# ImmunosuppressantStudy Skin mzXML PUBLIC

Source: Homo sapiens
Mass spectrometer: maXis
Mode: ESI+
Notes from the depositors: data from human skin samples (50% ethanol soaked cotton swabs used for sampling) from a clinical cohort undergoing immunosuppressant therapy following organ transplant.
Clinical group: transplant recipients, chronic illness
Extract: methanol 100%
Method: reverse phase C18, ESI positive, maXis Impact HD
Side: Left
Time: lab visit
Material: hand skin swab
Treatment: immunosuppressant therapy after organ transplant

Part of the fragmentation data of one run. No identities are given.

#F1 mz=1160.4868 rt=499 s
89.0615 121
133.0864 290
147.0472 95
163.0788 107
177.1115 112
207.1061 216
251.1313 101
1156.5327 108
1157.5293 129
1160.4871 999

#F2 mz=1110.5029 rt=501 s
119.0542 610
133.0872 999
147.0487 475
163.0800 450
177.1129 281
189.0939 292
207.1058 613
233.1205 320
251.1310 544
1110.5016 439

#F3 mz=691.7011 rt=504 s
89.0610 271
119.0544 179
133.0874 999
144.0767 147
166.0916 153
177.1131 781
178.1162 145
221.1387 331
283.1752 272
299.0635 225

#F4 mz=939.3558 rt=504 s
89.0618 32
119.0540 61
133.0875 74
147.0488 78
163.0799 85
177.1131 44
207.1068 51
208.1076 25
251.1305 35
939.3554 999

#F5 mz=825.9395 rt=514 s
89.0611 494
119.0535 582
133.0875 999
147.0483 543
163.0796 356
177.1130 372
207.1058 410
251.1329 344
299.0621 382
789.3663 191

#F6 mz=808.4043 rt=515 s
89.0614 451
119.0535 581
133.0869 999
147.0487 571
163.0797 428
167.0567 246
177.1124 451
207.1053 669
251.1314 386
299.0625 258

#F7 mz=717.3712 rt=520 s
89.0611 534
117.0920 389
119.0532 568
133.0872 999
147.0483 592
163.0790 382
167.0558 650
207.1048 725
233.1768 376
299.0616 392

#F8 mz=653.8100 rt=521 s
89.0608 629
119.0536 999
133.0871 899
147.0478 735
163.0793 595
167.0562 522
177.1124 283
207.1054 622
239.0955 291
299.0623 403

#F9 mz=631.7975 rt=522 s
89.0610 574
119.0537 999
133.0872 607
147.0487 707
163.0793 667
167.0566 661
177.1142 260
207.1049 617
225.0435 249
299.0604 360

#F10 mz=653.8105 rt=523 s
89.0609 468
119.0531 999
133.0865 703
147.0493 706
163.0777 523
167.0562 678
189.0956 424
207.1057 617
239.0958 630
299.0609 612

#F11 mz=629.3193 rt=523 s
89.0611 392
119.0532 999
133.0863 604
147.0482 567
163.0796 430
165.0582 233
167.0546 460
207.1057 356
239.0946 300
299.0617 234

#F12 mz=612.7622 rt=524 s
133.0871 155
147.0482 90
167.0549 127
183.1028 206
275.1629 107
293.1762 101
299.0638 168
609.5110 148
610.5111 210
612.7591 999

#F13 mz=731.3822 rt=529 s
89.0612 379
119.0521 147
133.0871 999
144.0771 200
147.0480 151
166.0916 152
177.1129 950
188.1038 168
221.1391 267
283.1749 281

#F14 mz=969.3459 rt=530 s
89.0613 24
119.0525 55
133.0873 78
147.0492 45
163.0792 47
177.1126 20
207.1045 36
251.1320 32
337.2043 19
969.3447 999

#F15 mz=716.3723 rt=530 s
89.0612 475
119.0537 220
133.0872 999
145.0681 216
166.0912 197
167.0585 194
177.1129 798
221.1389 415
283.1754 401
299.0620 234

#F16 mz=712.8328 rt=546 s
89.0610 596
119.0535 915
133.0871 999
147.0480 891
163.0791 778
167.0562 550
207.1050 894
239.0955 394
251.1310 382
299.0629 270

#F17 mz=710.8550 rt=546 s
89.0611 746
119.0535 879
133.0870 999
147.0478 925
163.0791 685
167.0566 458
177.1130 411
207.1051 597
239.0952 457
299.0617 311

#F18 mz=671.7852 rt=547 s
89.0611 34
119.0535 66
133.0868 75
147.0474 59
149.0457 35
163.0793 48
167.0563 57
207.1048 53
239.0944 48
671.7840 999

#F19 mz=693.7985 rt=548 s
89.0617 56
119.0537 146
133.0870 197
145.0683 53
147.0485 102
149.0453 56
167.0564 157
207.1036 72
239.0940 111
693.7980 999

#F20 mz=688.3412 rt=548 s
89.0618 311
119.0533 880
133.0862 534
145.0697 400
147.0483 685
163.0785 539
167.0561 999
177.1136 432
207.1056 696
239.0923 357

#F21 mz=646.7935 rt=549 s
89.0614 187
119.0530 999
133.0875 727
147.0473 462
163.0781 254
167.0573 413
177.1127 214
207.1062 401
251.1319 247
299.0648 215

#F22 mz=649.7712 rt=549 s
89.0607 58
119.0531 104
133.0885 51
147.0483 42
163.0787 43
167.0562 74
207.1042 64
239.0954 46
439.3778 47
649.7705 999

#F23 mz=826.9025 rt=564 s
89.0603 400
119.0535 531
133.0877 643
147.0488 999
163.0789 519
165.0584 234
177.1140 317
189.0956 321
207.1052 925
251.1306 539

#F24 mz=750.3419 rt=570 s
89.0609 517
119.0534 995
133.0869 999
147.0481 964
163.0796 749
167.0554 373
177.1124 359
207.1052 874
239.0955 390
251.1317 499

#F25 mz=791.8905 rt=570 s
89.0604 426
119.0529 814
133.0871 999
147.0482 785
163.0789 542
167.0550 310
177.1124 269
207.1046 684
239.0958 389
251.1320 370

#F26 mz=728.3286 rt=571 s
89.0613 396
119.0534 999
133.0866 774
147.0478 857
163.0790 631
167.0555 380
177.1128 312
207.1051 647
239.0951 368
251.1309 305

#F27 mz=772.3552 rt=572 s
89.0605 574
119.0526 767
133.0876 790
147.0478 999
163.0805 780
177.1118 609
189.0952 425
207.1058 872
239.0947 564
251.1337 621

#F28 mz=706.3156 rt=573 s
89.0607 433
119.0533 999
133.0876 939
147.0479 874
149.0462 241
163.0785 509
167.0562 511
177.1136 290
207.1045 636
239.0961 424

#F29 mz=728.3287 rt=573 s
89.0619 741
119.0526 992
133.0859 972
147.0482 919
163.0797 804
167.0548 748
225.0445 396
251.1298 403
725.5898 999
726.5925 757

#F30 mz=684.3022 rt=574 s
89.0605 339
119.0532 999
133.0862 910
147.0478 819
163.0790 541
167.0549 452
207.1048 382
239.0954 289
681.5609 431
682.5699 334

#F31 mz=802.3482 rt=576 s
89.0610 626
119.0533 999
133.0873 949
147.0484 902
163.0795 795
167.0563 361
177.1126 362
207.1056 955
239.0955 379
251.1319 417

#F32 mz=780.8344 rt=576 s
89.0613 389
119.0531 999
133.0871 802
147.0481 760
163.0799 617
167.0560 452
177.1124 314
207.1059 721
239.0955 353
251.1309 354

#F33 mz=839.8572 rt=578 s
89.0609 301
119.0540 999
133.0869 734
147.0483 784
163.0794 862
167.0565 294
177.1137 410
207.1059 865
239.0945 397
251.1311 500

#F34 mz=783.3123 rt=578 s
89.0608 47
119.0534 99
133.0870 71
147.0474 103
163.0801 74
207.1047 71
239.0949 63
251.1312 57
467.3091 34
783.3121 999

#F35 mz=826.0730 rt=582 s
89.0609 252
133.0867 303
177.1136 298
221.1375 156
225.0451 152
255.2317 215
269.2461 417
283.2626 999
284.2665 204
311.2918 216

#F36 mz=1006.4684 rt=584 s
89.0612 334
119.0539 667
133.0872 999
147.0483 701
163.0796 576
177.1128 469
189.0952 225
207.1053 772
239.0952 209
251.1314 620

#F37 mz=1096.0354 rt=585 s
89.0617 283
119.0538 337
133.0876 999
147.0481 252
163.0795 338
177.1131 533
189.0951 272
207.1058 437
251.1314 399
1096.0365 294

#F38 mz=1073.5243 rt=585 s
89.0611 375
119.0544 359
133.0875 999
147.0484 293
163.0792 280
177.1130 447
189.0943 235
207.1053 469
251.1318 363
1073.5221 285

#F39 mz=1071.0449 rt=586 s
89.0612 366
119.0536 407
133.0872 999
147.0478 488
159.1025 293
163.0800 390
177.1128 572
189.0954 270
207.1055 629
251.1316 460

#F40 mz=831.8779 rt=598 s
89.0614 379
119.0535 685
133.0874 999
145.0692 257
147.0487 729
163.0784 656
167.0558 397
207.1055 935
251.1303 444
299.0623 219

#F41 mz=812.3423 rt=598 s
119.0532 154
133.0869 142
147.0470 85
148.0530 68
167.0556 107
177.1154 106
207.1091 149
226.9511 164
239.0923 137
812.3440 999
